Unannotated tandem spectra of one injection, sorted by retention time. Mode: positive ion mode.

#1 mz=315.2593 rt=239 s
212.201 <999>
315.262 <278>
213.204 <177>
313.161 <57>
149.059 <44>
221.087 <41>
162.061 <39>
213.171 <37>
155.137 <35>
150.060 <34>
215.110 <34>
305.052 <34>
243.047 <33>
207.133 <31>

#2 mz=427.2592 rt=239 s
427.263 <999>
177.083 <284>
133.092 <247>
235.003 <240>
333.058 <222>
417.167 <222>
425.257 <222>
165.056 <210>
362.707 <210>
263.149 <197>
325.096 <197>
409.219 <197>
177.123 <173>
209.112 <166>

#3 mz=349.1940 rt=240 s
331.193 <999>
266.868 <971>
304.896 <916>
347.294 <888>
173.120 <861>
177.065 <861>
311.219 <861>
336.655 <861>
191.066 <833>
211.133 <833>
291.155 <805>
296.144 <805>
147.077 <749>
220.060 <749>

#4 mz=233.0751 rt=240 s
233.077 <999>
223.083 <367>
202.085 <339>
201.107 <330>
215.128 <302>
181.078 <266>
183.074 <257>
193.103 <238>
216.134 <220>
217.010 <220>
189.160 <202>
216.972 <192>
196.823 <183>
187.073 <156>

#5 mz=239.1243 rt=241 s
163.076 <999>
105.034 <562>
164.077 <396>
95.051 <144>
138.982 <140>
208.088 <130>
186.091 <122>
162.998 <108>
193.014 <103>
181.086 <95>
185.139 <85>
192.152 <81>
237.040 <63>

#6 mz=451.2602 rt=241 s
451.267 <999>
449.248 <337>
335.185 <234>
309.163 <194>
393.228 <187>
169.173 <161>
212.192 <143>
262.178 <143>
303.160 <132>
431.267 <128>
443.203 <128>
351.209 <124>
99.081 <121>
226.113 <117>

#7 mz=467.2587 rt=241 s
251.123 <999>
465.241 <680>
293.129 <652>
121.040 <624>
122.046 <569>
113.097 <527>
197.156 <500>
305.090 <500>
211.095 <458>
250.080 <458>
171.098 <444>
189.050 <430>
465.342 <430>
307.150 <416>

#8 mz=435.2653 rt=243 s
245.140 <999>
401.220 <866>
433.221 <705>
231.123 <535>
227.132 <437>
433.256 <393>
419.171 <330>
189.996 <303>
335.155 <303>
337.701 <303>
302.183 <294>
201.107 <286>
432.527 <276>
125.099 <268>

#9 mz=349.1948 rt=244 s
349.198 <999>
312.066 <140>
209.046 <115>
241.148 <112>
133.062 <99>
191.178 <99>
123.079 <96>
258.879 <96>
209.150 <89>
115.075 <86>
158.073 <86>
347.676 <86>
149.119 <83>
347.182 <83>

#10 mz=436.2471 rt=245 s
436.243 <999>
171.105 <882>
401.221 <882>
231.129 <783>
293.054 <764>
434.265 <764>
156.081 <744>
228.123 <725>
246.140 <705>
383.204 <685>
239.105 <647>
255.125 <647>
196.106 <607>
319.151 <607>

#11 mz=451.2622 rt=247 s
451.267 <999>
449.253 <263>
433.262 <252>
415.184 <177>
334.689 <173>
137.077 <150>
209.078 <145>
137.101 <142>
173.099 <142>
413.214 <138>
155.065 <134>
251.132 <134>
233.108 <130>
335.140 <130>

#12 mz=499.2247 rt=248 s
261.109 <999>
262.111 <220>
497.236 <164>
171.100 <142>
269.035 <142>
168.076 <139>
151.074 <135>
294.215 <135>
221.142 <124>
259.126 <110>
391.017 <107>
156.076 <103>
228.124 <103>
263.123 <103>

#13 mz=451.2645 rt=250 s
451.264 <999>
449.250 <349>
362.670 <211>
283.141 <201>
251.128 <196>
117.103 <190>
164.078 <180>
235.113 <180>
279.124 <180>
187.074 <174>
210.087 <169>
249.111 <169>
357.203 <169>
293.187 <153>

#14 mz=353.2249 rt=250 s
353.228 <999>
193.128 <145>
337.197 <142>
351.213 <118>
327.849 <111>
223.105 <101>
324.085 <88>
209.107 <84>
295.189 <84>
330.165 <81>
139.107 <74>
162.094 <74>
167.038 <74>
165.126 <71>

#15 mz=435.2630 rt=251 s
435.264 <999>
433.217 <302>
433.254 <302>
172.047 <260>
257.079 <239>
290.178 <239>
267.122 <232>
391.262 <232>
139.050 <225>
180.075 <225>
203.148 <225>
393.222 <225>
278.147 <218>
395.029 <218>

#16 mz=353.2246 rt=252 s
353.225 <999>
257.156 <299>
153.088 <290>
147.113 <273>
165.085 <273>
227.060 <265>
233.111 <265>
264.233 <256>
351.212 <256>
303.083 <248>
177.139 <230>
344.920 <222>
323.121 <213>
170.068 <205>

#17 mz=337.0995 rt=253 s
337.104 <999>
125.094 <204>
319.192 <194>
331.052 <163>
319.088 <158>
335.125 <153>
248.122 <143>
167.066 <138>
207.139 <138>
306.135 <138>
207.099 <127>
101.059 <117>
231.036 <117>
335.221 <117>

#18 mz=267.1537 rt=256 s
240.101 <999>
147.122 <774>
113.059 <754>
139.083 <693>
264.064 <693>
189.051 <652>
97.108 <591>
191.088 <591>
223.140 <510>
196.985 <489>
109.067 <469>
164.078 <469>
249.177 <448>
249.146 <428>

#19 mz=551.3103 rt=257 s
337.104 <999>
551.317 <592>
549.301 <586>
335.182 <490>
549.373 <293>
335.140 <239>
349.175 <239>
434.106 <221>
248.087 <215>
309.104 <215>
95.086 <209>
125.092 <209>
256.064 <209>
113.070 <203>

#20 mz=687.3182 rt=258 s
471.190 <999>
472.191 <584>
283.086 <311>
227.063 <259>
245.074 <254>
355.117 <203>
631.502 <179>
209.078 <170>
473.187 <170>
263.076 <165>
419.933 <165>
400.175 <160>
179.058 <151>
259.110 <146>

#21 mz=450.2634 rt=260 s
415.232 <999>
227.131 <463>
448.248 <329>
402.129 <268>
160.983 <244>
416.234 <238>
209.060 <207>
245.140 <207>
98.011 <201>
139.112 <195>
181.129 <195>
331.084 <189>
377.251 <189>
249.112 <183>

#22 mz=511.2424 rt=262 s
267.119 <999>
509.266 <787>
507.496 <612>
508.483 <500>
293.092 <450>
362.165 <437>
432.945 <437>
332.129 <425>
285.104 <400>
416.204 <387>
335.239 <374>
250.922 <362>
474.870 <362>
344.265 <350>

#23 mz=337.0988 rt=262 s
337.103 <999>
229.144 <228>
335.189 <198>
183.099 <162>
319.167 <162>
318.136 <157>
85.065 <147>
105.070 <147>
115.109 <142>
155.070 <142>
107.086 <137>
214.156 <137>
216.104 <132>
254.074 <132>

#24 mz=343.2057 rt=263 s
343.207 <999>
326.023 <149>
300.813 <138>
311.092 <125>
229.141 <122>
267.161 <122>
99.065 <118>
85.032 <115>
163.063 <115>
119.083 <111>
121.097 <108>
163.151 <108>
312.879 <108>
312.101 <105>

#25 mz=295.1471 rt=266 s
295.150 <999>
278.904 <305>
99.043 <297>
240.128 <264>
133.101 <256>
108.053 <248>
275.198 <239>
279.163 <231>
221.148 <223>
276.915 <223>
133.064 <215>
276.210 <215>
107.046 <198>
264.135 <198>

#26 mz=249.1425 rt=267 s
249.145 <999>
220.163 <351>
228.030 <268>
121.991 <259>
137.019 <222>
208.091 <204>
195.058 <185>
203.057 <166>
245.993 <120>
195.081 <74>
168.963 <55>

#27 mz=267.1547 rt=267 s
267.156 <999>
256.125 <321>
94.063 <303>
123.912 <303>
249.164 <303>
109.078 <259>
121.071 <259>
207.161 <259>
224.967 <241>
257.112 <241>
251.178 <214>
244.036 <205>
251.202 <205>
248.131 <196>

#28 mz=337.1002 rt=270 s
337.105 <999>
101.059 <283>
123.042 <269>
181.082 <220>
320.075 <205>
279.087 <198>
312.129 <198>
283.117 <184>
335.194 <184>
295.124 <177>
195.070 <170>
219.098 <170>
293.218 <170>
317.177 <170>

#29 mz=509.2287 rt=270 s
265.105 <999>
507.256 <449>
507.293 <401>
388.219 <340>
266.097 <326>
290.934 <265>
313.221 <265>
265.137 <231>
442.486 <231>
179.071 <217>
221.128 <211>
323.135 <211>
454.947 <211>
85.065 <204>

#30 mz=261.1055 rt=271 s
113.060 <999>
261.106 <520>
114.063 <312>
243.128 <215>
252.112 <201>
124.981 <194>
209.150 <153>
244.917 <111>

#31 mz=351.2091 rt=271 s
285.125 <999>
281.204 <975>
313.161 <975>
329.116 <880>
257.057 <856>
320.032 <856>
227.054 <832>
271.179 <737>
328.661 <737>
333.160 <714>
256.884 <666>
249.926 <642>
349.152 <618>
151.074 <595>

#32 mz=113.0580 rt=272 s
113.060 <999>
113.135 <46>

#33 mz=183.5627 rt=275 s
181.061 <999>
172.055 <988>
179.022 <699>
161.012 <677>
143.001 <655>
124.990 <533>
97.063 <444>
163.062 <411>
163.031 <366>
166.968 <333>
130.966 <322>
159.972 <322>
113.965 <289>
181.038 <289>

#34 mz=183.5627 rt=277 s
179.026 <999>
161.014 <741>
159.975 <595>
113.963 <449>
172.060 <449>
181.059 <427>
109.099 <415>
173.057 <415>
93.054 <382>
174.057 <370>
125.998 <337>
97.970 <326>
145.019 <326>
167.069 <314>

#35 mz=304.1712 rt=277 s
113.059 <999>
114.064 <183>
287.152 <169>
191.137 <131>
166.076 <127>
302.252 <110>
189.086 <107>
201.164 <107>
236.085 <96>
245.101 <96>
176.038 <93>
137.061 <90>
201.130 <83>
302.145 <83>

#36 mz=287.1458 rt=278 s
113.060 <999>
241.238 <214>
285.289 <133>
240.229 <130>
273.101 <103>
269.127 <100>
285.148 <100>
141.054 <95>
114.061 <87>
113.087 <81>
276.141 <79>
174.080 <76>
231.102 <76>
219.030 <73>

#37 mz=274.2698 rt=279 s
274.273 <999>
211.061 <158>
201.076 <149>
164.058 <140>
256.260 <140>
161.102 <136>
189.108 <136>
266.126 <131>
133.103 <123>
232.120 <123>
229.093 <118>
214.045 <96>
257.245 <96>
168.110 <92>

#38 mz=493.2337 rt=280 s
249.111 <999>
267.121 <597>
137.063 <532>
384.152 <532>
473.270 <519>
491.273 <519>
95.045 <454>
125.087 <428>
306.149 <415>
251.127 <402>
295.172 <402>
135.117 <389>
263.081 <389>
271.087 <389>

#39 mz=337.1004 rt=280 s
337.103 <999>
335.218 <411>
335.178 <270>
185.117 <194>
281.879 <170>
197.114 <159>
253.141 <159>
259.178 <153>
152.118 <147>
261.115 <147>
318.221 <141>
328.105 <141>
149.049 <135>
249.061 <135>

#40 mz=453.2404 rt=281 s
453.246 <999>
267.121 <239>
119.098 <164>
143.088 <164>
209.121 <164>
263.197 <164>
107.086 <160>
233.098 <160>
401.223 <160>
83.060 <150>
140.062 <150>
265.175 <150>
451.306 <150>
173.133 <145>

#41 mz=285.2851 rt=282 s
240.229 <999>
113.062 <891>
283.238 <288>
228.897 <266>
268.154 <266>
165.161 <244>
249.218 <208>
274.908 <208>
234.033 <180>
231.060 <173>
267.203 <173>
267.294 <165>
267.073 <158>
175.149 <144>

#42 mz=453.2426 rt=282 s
453.244 <999>
451.232 <375>
337.140 <321>
189.111 <312>
443.857 <312>
259.079 <303>
260.115 <303>
447.279 <285>
246.143 <277>
442.122 <277>
227.063 <268>
360.156 <268>
436.250 <259>
445.714 <259>

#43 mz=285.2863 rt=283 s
113.061 <999>
285.286 <891>
241.236 <513>
257.146 <333>
266.159 <306>
113.137 <297>
277.154 <297>
185.983 <270>
260.176 <270>
240.229 <261>
95.086 <252>
172.107 <225>
242.238 <225>
245.120 <225>

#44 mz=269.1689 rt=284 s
269.172 <999>
223.130 <871>
224.131 <178>
258.115 <170>
174.141 <145>
151.111 <124>
215.064 <120>
223.051 <120>
158.066 <116>
153.056 <112>
216.937 <112>
259.124 <112>
233.217 <108>
247.085 <108>

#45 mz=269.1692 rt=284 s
269.173 <999>
223.132 <752>
250.146 <125>
171.103 <116>
220.926 <116>
129.993 <110>
224.123 <104>
253.144 <98>
99.083 <92>
205.163 <92>
159.992 <89>
252.951 <89>
153.088 <82>
160.052 <82>

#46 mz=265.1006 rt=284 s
265.103 <999>
173.117 <342>
135.082 <226>
107.086 <182>
245.142 <171>
140.041 <160>
256.135 <155>
231.020 <144>
249.149 <144>
231.136 <138>
247.082 <127>
187.106 <116>
201.145 <116>
200.131 <110>

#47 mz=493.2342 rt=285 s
493.241 <999>
249.106 <381>
491.264 <374>
205.126 <305>
305.125 <297>
279.190 <275>
253.138 <259>
379.297 <252>
477.286 <244>
135.077 <236>
406.201 <236>
243.020 <229>
280.997 <229>
157.083 <221>

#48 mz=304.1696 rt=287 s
113.059 <999>
167.143 <213>
277.131 <207>
188.096 <201>
285.212 <195>
257.041 <189>
180.101 <177>
258.198 <177>
283.127 <177>
289.184 <154>
245.060 <148>
135.114 <142>
107.088 <136>
114.071 <136>

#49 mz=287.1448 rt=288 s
113.060 <999>
109.101 <250>
217.036 <250>
219.065 <250>
269.911 <250>
285.296 <250>
151.110 <231>
153.090 <222>
171.095 <222>
197.130 <222>
267.164 <213>
285.269 <213>
181.000 <204>
149.129 <194>

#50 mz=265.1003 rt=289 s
179.108 <999>
185.114 <851>
241.015 <851>
191.030 <814>
145.074 <777>
243.038 <740>
263.107 <740>
113.061 <703>
225.075 <518>
231.174 <407>

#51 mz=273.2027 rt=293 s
117.058 <999>
254.259 <962>
117.042 <545>
141.091 <490>
224.233 <490>
119.092 <454>
95.086 <418>
151.147 <418>
104.078 <399>
239.062 <399>
254.229 <381>
221.190 <291>
239.207 <272>
271.176 <272>

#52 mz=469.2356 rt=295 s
467.262 <999>
189.111 <938>
295.186 <816>
173.141 <734>
99.079 <673>
316.026 <673>
85.028 <652>
292.220 <652>
141.101 <632>
430.215 <632>
219.107 <612>
357.203 <591>
357.139 <571>
190.117 <551>

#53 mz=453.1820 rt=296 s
453.185 <999>
95.045 <340>
433.258 <296>
451.266 <234>
414.236 <229>
296.096 <206>
361.222 <195>
189.092 <184>
426.246 <179>
437.149 <167>
153.078 <156>
269.163 <156>
432.303 <156>
269.137 <151>

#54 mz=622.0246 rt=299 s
622.029 <999>
618.723 <547>
540.001 <528>
254.926 <470>
523.200 <461>
537.236 <413>
536.115 <403>
214.098 <394>
175.096 <336>
337.105 <336>
620.490 <336>
359.139 <327>
226.904 <317>
327.196 <317>

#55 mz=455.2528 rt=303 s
455.259 <999>
446.147 <307>
257.079 <300>
227.036 <277>
227.141 <277>
281.134 <277>
183.139 <269>
344.188 <269>
149.117 <261>
441.348 <261>
321.870 <246>
211.131 <238>
197.055 <230>
295.147 <230>

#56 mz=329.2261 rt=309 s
329.228 <999>
287.125 <347>
166.094 <322>
123.124 <313>
240.184 <279>
109.100 <262>
278.216 <262>
293.204 <254>
272.098 <237>
149.068 <229>
245.079 <229>
307.146 <220>
311.229 <220>
327.222 <220>

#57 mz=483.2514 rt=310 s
483.258 <999>
239.126 <170>
335.133 <127>
295.154 <117>
196.095 <114>
351.068 <114>
143.085 <110>
95.086 <107>
209.153 <107>
151.074 <104>
267.114 <104>
277.181 <97>
295.220 <97>
325.269 <97>

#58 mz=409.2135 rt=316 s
409.215 <999>
391.143 <513>
402.221 <376>
197.083 <348>
99.045 <339>
366.243 <321>
301.144 <293>
171.100 <284>
391.220 <284>
235.128 <275>
348.375 <266>
378.239 <266>
290.683 <257>
259.091 <247>

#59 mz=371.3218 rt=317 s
268.262 <999>
269.267 <324>
371.326 <220>
268.226 <202>
270.270 <192>
256.131 <174>
268.171 <160>
331.222 <160>
335.918 <155>
322.151 <131>
181.046 <127>
353.138 <127>
270.160 <122>
356.014 <122>

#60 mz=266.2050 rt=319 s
266.208 <999>
231.023 <106>
235.058 <88>
217.042 <86>
249.180 <83>
111.113 <74>
207.121 <71>
238.035 <68>
241.061 <57>
248.084 <57>
119.085 <54>
207.027 <49>
160.963 <46>
209.035 <37>

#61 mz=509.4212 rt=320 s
266.208 <999>
507.489 <216>
267.210 <175>
265.109 <171>
246.931 <164>
266.179 <149>
484.233 <149>
493.287 <149>
249.114 <142>
507.253 <142>
502.448 <138>
183.147 <134>
268.210 <127>
279.150 <119>

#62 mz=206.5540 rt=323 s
105.033 <999>
197.010 <578>
195.049 <188>
179.001 <172>
204.058 <131>
160.989 <109>
198.063 <99>
106.037 <89>
165.082 <73>
164.967 <67>
188.971 <61>
132.966 <57>

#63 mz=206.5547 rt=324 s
105.034 <999>
160.992 <260>
197.015 <168>
106.017 <132>
150.091 <128>
178.980 <117>
179.001 <117>
200.991 <102>
161.998 <95>
106.038 <91>
115.062 <80>
165.136 <80>
105.066 <77>
205.026 <55>

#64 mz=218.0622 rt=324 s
105.034 <999>
215.023 <882>
195.048 <246>
197.012 <246>
178.996 <224>
160.991 <85>
204.055 <85>
106.032 <82>
106.952 <80>
197.990 <72>
198.018 <72>
161.988 <70>
182.994 <62>
202.822 <60>

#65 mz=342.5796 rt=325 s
149.057 <999>
105.034 <716>
283.026 <509>
150.062 <241>
285.026 <195>
240.002 <153>
204.962 <149>
267.008 <149>
105.078 <145>
284.029 <138>
169.079 <130>
183.174 <130>
198.977 <130>
240.230 <130>

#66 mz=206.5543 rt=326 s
105.035 <999>
179.000 <297>
197.012 <297>
160.991 <199>
195.047 <166>
204.049 <108>
202.034 <101>
107.039 <98>
164.982 <98>
81.032 <95>
196.979 <82>
161.993 <72>
180.002 <72>
106.036 <65>

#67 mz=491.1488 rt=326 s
334.095 <999>
149.059 <233>
475.106 <179>
389.092 <112>
371.081 <92>
335.098 <77>
105.033 <74>
160.992 <74>
197.011 <74>
249.040 <52>
267.054 <50>
336.088 <50>
215.023 <41>
179.000 <38>

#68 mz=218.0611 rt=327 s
105.034 <999>
195.050 <521>
197.017 <404>
215.023 <353>
204.054 <272>
159.124 <250>
97.106 <235>
164.987 <206>
106.033 <198>
155.107 <184>
196.991 <184>
216.019 <162>
179.003 <154>
216.043 <147>

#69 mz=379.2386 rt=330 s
263.198 <999>
357.218 <999>
278.220 <971>
316.682 <860>
175.070 <805>
228.115 <805>
355.215 <805>
360.194 <777>
377.244 <777>
359.125 <749>
177.211 <694>
275.172 <666>
342.130 <666>
109.028 <638>

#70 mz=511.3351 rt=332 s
511.336 <999>
467.258 <366>
355.171 <218>
296.144 <207>
509.315 <191>
310.204 <186>
311.208 <186>
351.116 <186>
450.739 <186>
492.922 <186>
504.284 <186>
97.069 <180>
258.159 <180>
371.180 <180>

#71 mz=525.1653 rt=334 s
107.082 <999>
227.069 <946>
403.037 <946>
254.096 <920>
95.051 <894>
330.838 <868>
455.419 <841>
164.109 <815>
287.196 <789>
349.145 <789>
360.281 <789>
199.110 <736>
430.016 <736>
433.244 <736>

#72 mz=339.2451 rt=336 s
337.105 <999>
183.150 <333>
299.037 <315>
172.945 <288>
252.065 <288>
125.059 <279>
165.052 <279>
321.157 <261>
261.144 <252>
337.230 <252>
236.103 <243>
319.171 <234>
265.121 <225>
287.230 <225>

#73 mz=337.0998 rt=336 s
335.220 <999>
195.115 <623>
303.239 <478>
205.200 <463>
215.060 <449>
115.041 <434>
221.122 <434>
272.927 <434>
297.208 <434>
305.157 <434>
312.897 <434>
123.076 <420>
153.088 <420>
193.075 <420>

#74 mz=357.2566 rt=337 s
357.260 <999>
291.900 <232>
321.241 <232>
186.124 <226>
319.266 <196>
335.137 <196>
350.188 <196>
96.053 <190>
341.125 <190>
147.077 <166>
310.843 <166>
291.108 <161>
355.180 <149>
332.223 <137>

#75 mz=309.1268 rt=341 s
293.205 <999>
86.108 <874>
155.053 <791>
117.090 <749>
164.109 <749>
154.132 <708>
95.082 <666>
271.130 <645>
228.061 <624>
107.076 <604>
141.011 <541>
251.162 <541>
292.249 <541>
192.130 <500>

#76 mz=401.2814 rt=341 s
259.140 <999>
397.161 <971>
181.054 <943>
349.205 <943>
399.331 <860>
235.067 <832>
337.251 <832>
189.168 <749>
262.110 <749>
263.088 <749>
277.042 <749>
336.177 <693>
175.112 <666>
190.082 <666>

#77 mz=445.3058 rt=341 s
445.308 <999>
125.088 <153>
258.150 <153>
330.114 <144>
328.177 <140>
235.091 <135>
241.151 <130>
427.283 <130>
351.378 <117>
367.243 <117>
380.267 <117>
402.170 <117>
283.081 <108>
421.212 <108>

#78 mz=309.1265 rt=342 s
309.130 <999>
291.255 <212>
181.124 <180>
192.138 <147>
85.085 <143>
257.216 <138>
137.038 <129>
294.215 <129>
145.098 <110>
151.091 <110>
291.298 <106>
283.024 <101>
292.125 <101>
290.904 <97>

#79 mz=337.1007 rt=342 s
337.104 <999>
335.222 <271>
335.276 <226>
95.090 <213>
263.082 <187>
301.090 <187>
195.120 <180>
133.094 <174>
317.887 <161>
297.160 <148>
255.103 <135>
319.249 <129>
197.066 <122>
319.110 <122>

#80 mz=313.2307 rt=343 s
313.234 <999>
149.060 <189>
151.147 <144>
253.210 <132>
175.096 <121>
254.207 <106>
275.154 <106>
294.187 <102>
276.889 <95>
164.985 <91>
277.230 <91>
300.153 <91>
85.103 <87>
239.136 <87>

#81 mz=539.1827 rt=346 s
539.188 <999>
451.250 <92>
125.134 <87>
135.082 <87>
529.020 <87>
468.960 <82>
537.349 <77>
234.136 <74>
90.055 <72>
162.026 <69>
282.836 <69>
311.057 <69>
379.261 <69>
523.280 <69>

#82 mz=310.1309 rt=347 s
310.135 <999>
291.193 <444>
165.095 <400>
233.077 <378>
193.123 <344>
211.243 <333>
290.184 <333>
151.101 <311>
267.235 <311>
268.157 <300>
293.231 <300>
245.182 <289>
248.903 <289>
269.179 <289>

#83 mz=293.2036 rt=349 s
293.206 <999>
282.117 <281>
109.105 <225>
284.167 <225>
189.111 <197>
146.105 <190>
274.175 <190>
165.126 <183>
258.160 <183>
153.127 <176>
271.098 <176>
238.223 <169>
191.140 <162>
207.176 <148>

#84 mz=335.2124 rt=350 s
335.217 <999>
107.072 <379>
115.116 <379>
297.170 <337>
298.174 <326>
283.108 <315>
310.205 <315>
237.157 <305>
319.235 <305>
195.126 <294>
322.206 <294>
191.063 <263>
185.188 <252>
211.064 <252>

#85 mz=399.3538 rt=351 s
296.294 <999>
399.350 <575>
297.296 <394>
383.177 <151>
99.083 <140>
254.115 <136>
305.091 <129>
379.293 <117>
291.159 <106>
181.140 <102>
341.238 <102>
381.114 <98>
300.175 <95>
394.036 <95>

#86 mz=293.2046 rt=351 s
293.208 <999>
165.164 <244>
197.881 <237>
267.060 <237>
291.191 <230>
148.136 <194>
273.154 <194>
160.060 <187>
195.112 <180>
245.126 <180>
265.143 <180>
189.108 <172>
239.133 <172>
257.210 <172>

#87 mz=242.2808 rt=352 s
242.284 <999>
98.102 <113>
186.100 <96>
99.116 <93>
183.180 <84>
133.103 <73>
75.012 <65>
138.063 <53>
175.964 <42>

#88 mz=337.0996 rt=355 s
326.372 <999>
91.055 <894>
248.044 <789>
261.044 <789>
259.159 <736>
299.254 <736>
222.070 <683>
247.163 <683>
314.671 <657>
335.279 <657>
313.094 <631>
291.193 <605>
335.093 <579>
335.217 <579>

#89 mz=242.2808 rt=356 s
242.284 <999>
105.033 <114>
147.120 <41>
165.164 <40>
85.109 <39>
189.171 <14>

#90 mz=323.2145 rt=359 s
217.019 <999>
241.068 <967>
288.927 <903>
305.118 <871>
301.169 <806>
305.143 <645>
321.244 <612>
291.159 <484>
179.140 <419>
321.198 <419>
266.783 <193>

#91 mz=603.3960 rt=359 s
603.403 <999>
601.353 <268>
367.151 <251>
209.081 <195>
377.418 <179>
396.102 <173>
516.141 <173>
584.286 <167>
365.208 <162>
179.110 <156>
247.088 <156>
309.153 <156>
563.378 <151>
295.223 <145>

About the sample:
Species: Homo sapiens
Instrument: maXis
Preparation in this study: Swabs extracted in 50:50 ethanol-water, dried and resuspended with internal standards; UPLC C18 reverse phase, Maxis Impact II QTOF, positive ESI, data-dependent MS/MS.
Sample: method: reverse phase C18, positive ESI, Maxis Impact II; clinical group: healthy; material: skin swab, upper back; time: Week 4
Study: Lululemon clothes study
